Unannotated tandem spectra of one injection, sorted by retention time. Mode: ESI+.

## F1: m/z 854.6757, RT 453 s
strong (>30%): 796.615 854.668
medium (5-30%): 184.073

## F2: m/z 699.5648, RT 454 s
strong (>30%): 699.559
medium (5-30%): 59.063 681.571
weak (<5%): 412.341 426.318 429.358 439.380 453.352 454.361 510.431 579.511 601.508 681.493 682.499

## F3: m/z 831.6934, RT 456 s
strong (>30%): 184.073 773.648 831.691

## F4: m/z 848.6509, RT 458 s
strong (>30%): 848.649
medium (5-30%): 184.073 790.617
weak (<5%): 789.611

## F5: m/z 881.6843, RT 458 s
strong (>30%): 823.636
medium (5-30%): 184.072 821.641 881.682
weak (<5%): 822.638

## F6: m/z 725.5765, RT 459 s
strong (>30%): 725.578
medium (5-30%): 59.063
weak (<5%): 362.265 536.445 542.486 608.402 609.400 628.493 652.425 664.453 665.445 666.495 667.246 708.480

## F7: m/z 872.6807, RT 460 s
strong (>30%): 814.628
medium (5-30%): 184.073

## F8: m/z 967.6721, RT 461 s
strong (>30%): 773.646
medium (5-30%): 184.073 967.673

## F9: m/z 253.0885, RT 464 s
strong (>30%): 59.063 116.968 195.035
medium (5-30%): 134.978 253.088

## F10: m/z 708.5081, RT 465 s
strong (>30%): 607.389 663.449 708.509
medium (5-30%): 439.200 495.266 551.329 667.236
weak (<5%): 651.214

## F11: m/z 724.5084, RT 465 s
strong (>30%): 724.519
medium (5-30%): 59.064 591.493 642.497 663.427 664.458 664.479
weak (<5%): 364.254 411.349 439.375 451.342 607.384 607.407 664.435

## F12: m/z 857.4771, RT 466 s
strong (>30%): 799.663 857.479
medium (5-30%): 184.074 195.036

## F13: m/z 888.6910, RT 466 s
strong (>30%): 441.285 888.687
medium (5-30%): 184.071 265.252 359.254 377.265 387.254 405.263 431.389 830.673 885.817
weak (<5%): 165.092 341.259 423.276

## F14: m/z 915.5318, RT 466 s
strong (>30%): 253.089 721.504
medium (5-30%): 195.037 857.473 915.541
weak (<5%): 857.628

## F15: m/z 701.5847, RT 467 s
strong (>30%): 184.072 701.587
medium (5-30%): 59.062 684.532

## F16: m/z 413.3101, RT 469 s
strong (>30%): 232.982 293.004 413.310
medium (5-30%): 148.889 162.946 250.992 264.269 353.030 404.306
weak (<5%): 118.923 294.194 311.008 348.375 353.062

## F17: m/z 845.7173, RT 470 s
strong (>30%): 787.664
medium (5-30%): 184.073 845.715

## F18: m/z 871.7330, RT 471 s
strong (>30%): 813.680
medium (5-30%): 184.073 871.733

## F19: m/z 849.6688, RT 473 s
strong (>30%): 184.073 791.632
medium (5-30%): 185.077 790.622 790.678
weak (<5%): 652.596

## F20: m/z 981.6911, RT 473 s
strong (>30%): 787.665
medium (5-30%): 184.074 981.690

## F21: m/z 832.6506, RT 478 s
strong (>30%): 774.635 832.657
medium (5-30%): 184.073
weak (<5%): 612.601 630.613 649.517 773.493 803.122 813.677 814.672 828.712

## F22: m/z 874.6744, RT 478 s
strong (>30%): 816.646 874.665
medium (5-30%): 184.073

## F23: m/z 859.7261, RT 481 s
strong (>30%): 801.676
medium (5-30%): 184.073 859.723

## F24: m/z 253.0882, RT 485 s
strong (>30%): 59.063 116.968 195.036
medium (5-30%): 253.089
weak (<5%): 134.979

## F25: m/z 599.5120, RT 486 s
strong (>30%): 59.062 564.499 599.516
medium (5-30%): 177.164 195.039 314.275 326.276 405.264 582.527

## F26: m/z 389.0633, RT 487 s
strong (>30%): 195.036
medium (5-30%): 116.968 371.053 389.060
weak (<5%): 134.978

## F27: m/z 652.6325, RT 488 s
strong (>30%): 355.283 435.348 519.439 652.630
medium (5-30%): 339.290 353.266 379.280 407.319 409.330 463.376 491.394 575.507 617.561 634.615

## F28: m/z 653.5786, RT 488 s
strong (>30%): 59.064 355.283 356.287 408.319 435.348 436.352 492.416 548.481
medium (5-30%): 354.266 380.289 519.432 520.445 618.543 635.609

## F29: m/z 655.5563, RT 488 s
strong (>30%): 59.063 339.290 409.312 517.350 522.460
medium (5-30%): 59.092 60.064

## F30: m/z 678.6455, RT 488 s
strong (>30%): 678.648
medium (5-30%): 59.063 489.392
weak (<5%): 379.288 381.294 491.400 491.422 545.460 579.595 601.494 601.520 602.586 661.522 661.547

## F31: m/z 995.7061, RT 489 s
strong (>30%): 801.680
medium (5-30%): 184.073 995.706

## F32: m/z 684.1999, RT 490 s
strong (>30%): 684.197
medium (5-30%): 341.017 355.070 429.088
weak (<5%): 147.067 207.032 221.086 267.000 281.050 295.097 359.030 400.982 475.007 489.061

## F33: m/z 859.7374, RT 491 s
strong (>30%): 801.680
medium (5-30%): 184.073 859.733

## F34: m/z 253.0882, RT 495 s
strong (>30%): 59.064 116.968 195.037
medium (5-30%): 253.091
weak (<5%): 134.979

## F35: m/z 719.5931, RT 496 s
strong (>30%): 719.588
medium (5-30%): 59.063
weak (<5%): 184.074 262.253 321.209 369.353 602.588 603.471 659.462 659.497

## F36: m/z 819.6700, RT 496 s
strong (>30%): 819.674
medium (5-30%): 184.072 761.587 801.675 815.691
weak (<5%): 59.063 654.606 760.572 760.620 764.581 778.603 803.674 813.673 814.681

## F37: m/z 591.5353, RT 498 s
strong (>30%): 533.347 591.532
medium (5-30%): 59.063 236.232 250.253 251.255 574.401
weak (<5%): 60.066 237.238 264.265 265.272 291.234 511.415 573.566

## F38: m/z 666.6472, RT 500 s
strong (>30%): 666.640
medium (5-30%): 59.062 311.293 369.338 631.565 648.620
weak (<5%): 264.267 282.277 300.291 337.271 369.301 561.497 630.617 649.563

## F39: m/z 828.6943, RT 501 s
strong (>30%): 828.694
medium (5-30%): 184.072 810.675
weak (<5%): 185.076 264.267 630.614 632.630 648.623 655.620 770.601 815.692 816.705 817.702 818.695

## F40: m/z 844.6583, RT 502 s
strong (>30%): 786.594 844.663
medium (5-30%): 184.072

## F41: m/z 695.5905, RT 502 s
strong (>30%): 580.534 695.591
medium (5-30%): 59.063 580.573
weak (<5%): 85.103 693.404

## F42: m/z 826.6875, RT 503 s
strong (>30%): 778.604 815.695
medium (5-30%): 184.073 654.614 816.695

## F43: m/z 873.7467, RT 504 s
strong (>30%): 815.698
medium (5-30%): 184.073 873.750

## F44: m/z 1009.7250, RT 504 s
strong (>30%): 815.697
medium (5-30%): 184.073 1009.727

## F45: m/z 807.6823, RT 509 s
strong (>30%): 807.678
medium (5-30%): 59.063 184.073
weak (<5%): 185.074 195.038 494.422 509.417 510.420 624.495 624.565 748.486 748.571 764.568 790.640

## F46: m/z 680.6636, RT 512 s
strong (>30%): 680.661
medium (5-30%): 59.063 381.299 383.315 437.363 463.377 491.408 519.438 547.469 604.603 663.450
weak (<5%): 435.344 493.424 607.387

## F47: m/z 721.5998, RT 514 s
strong (>30%): 721.603
medium (5-30%): 59.062 604.599
weak (<5%): 236.236 264.268 369.345 370.353 580.543 586.617 622.607 661.497 703.468

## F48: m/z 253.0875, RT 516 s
strong (>30%): 59.063 116.968 195.036
medium (5-30%): 134.979 253.091

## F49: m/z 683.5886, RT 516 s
strong (>30%): 683.594
medium (5-30%): 59.063
weak (<5%): 264.239 384.324 385.317 436.348 498.262 550.477 578.492 604.600 606.559 665.625 666.476 666.488

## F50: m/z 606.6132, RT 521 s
strong (>30%): 588.602 606.613
medium (5-30%): 266.283 284.293 340.358
weak (<5%): 589.410 589.561

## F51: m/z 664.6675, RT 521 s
strong (>30%): 646.632 664.666
medium (5-30%): 59.062 278.283 279.282 647.556
weak (<5%): 262.250 280.295 369.362 496.265 552.323 628.637 629.515 629.549

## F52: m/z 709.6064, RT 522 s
strong (>30%): 709.607
medium (5-30%): 59.063 668.217 668.249 668.328
weak (<5%): 253.093 515.392 576.477 668.349

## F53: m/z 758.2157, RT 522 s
strong (>30%): 758.221
medium (5-30%): 184.074 221.082 281.049 341.022 429.084 503.104
weak (<5%): 147.068 207.038 281.063 299.060 326.971 355.074 741.184

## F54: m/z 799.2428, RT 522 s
strong (>30%): 217.017 411.047 605.071
medium (5-30%): 184.073 587.071
weak (<5%): 393.037 781.070

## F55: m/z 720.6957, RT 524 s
strong (>30%): 720.694
medium (5-30%): 59.063 579.531
weak (<5%): 184.071 369.344 644.612 644.634 649.436 661.527 685.664 703.494 718.366

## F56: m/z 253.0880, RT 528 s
strong (>30%): 59.063 116.968 195.036
medium (5-30%): 134.979 253.088

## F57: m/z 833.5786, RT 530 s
strong (>30%): 195.035 833.581
medium (5-30%): 116.969 184.073 398.385 513.392 514.400 534.416 562.466 604.545 650.522 774.573 798.658 816.685

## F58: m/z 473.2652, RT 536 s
strong (>30%): 195.036 237.078 473.266
medium (5-30%): 59.063 116.973 279.094
weak (<5%): 134.980

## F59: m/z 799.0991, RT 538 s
strong (>30%): 217.016 411.046
medium (5-30%): 587.052 605.070 799.101

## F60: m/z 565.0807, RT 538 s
strong (>30%): 371.055
medium (5-30%): 195.036 329.007 565.080
weak (<5%): 310.998

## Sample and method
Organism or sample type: Homo sapiens
Time: 3 months
Material: serum
Method: positive mode
Treatment: aromatase inhibitor therapy
Clinical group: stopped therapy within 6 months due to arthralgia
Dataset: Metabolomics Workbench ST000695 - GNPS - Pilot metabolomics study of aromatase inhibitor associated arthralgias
